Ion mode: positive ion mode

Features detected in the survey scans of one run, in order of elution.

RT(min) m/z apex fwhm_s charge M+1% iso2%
17.62 628.518 4.2e1 5 - - -
17.63 590.517 7.3e1 8 - - -
17.63 1006.647 3.6e1 3 - - -
17.63 667.544 3.5e1 6 - - -
17.63 561.472 3.3e1 2 - - -
17.63 598.461 2.4e1 4 - - -
17.64 592.534 7.7e1 4 - - -
17.64 666.766 4.4e1 6 - - -
17.64 1113.630 1.4e1 3 - - -
17.65 673.836 5.8e1 5 - - -
17.65 401.917 4.9e1 14 - - -
17.65 574.478 4.3e1 6 - - -
17.65 551.492 3.7e1 3 - - -
17.65 647.595 3.5e1 5 - - -
17.65 229.128 2.5e1 3 - - -
17.65 803.717 2.3e1 5 - - -
17.65 506.413 2.0e1 4 - - -
17.65 818.723 1.9e1 4 - - -
17.66 785.626 3.5e1 5 - - -
17.66 546.458 3.2e1 5 - - -
17.66 544.433 2.7e1 8 - - -
17.67 633.551 5.0e1 6 - - -
17.67 682.579 4.8e1 5 - - -
17.67 670.573 4.5e1 8 - - -
17.67 711.606 2.5e1 9 - - -
17.67 1414.502 2.5e1 4 - - -
17.67 631.532 5.1e1 8 - - -
17.67 945.764 4.9e1 5 - - -
17.67 689.595 3.9e1 5 - - -
17.67 1210.593 3.4e1 7 - - -
17.67 642.549 3.3e1 4 - - -
17.67 715.618 2.8e1 4 - - -
17.67 685.584 2.5e1 4 - - -
17.67 102.092 2.5e1 12 - - -
17.67 612.610 2.0e1 4 - - -
17.68 664.602 7.7e1 3 - - -
17.68 650.596 7.6e1 7 - - -
17.68 638.595 7.4e1 4 - - -
17.68 706.616 6.1e1 5 - - -
17.68 591.518 4.9e1 3 - - -
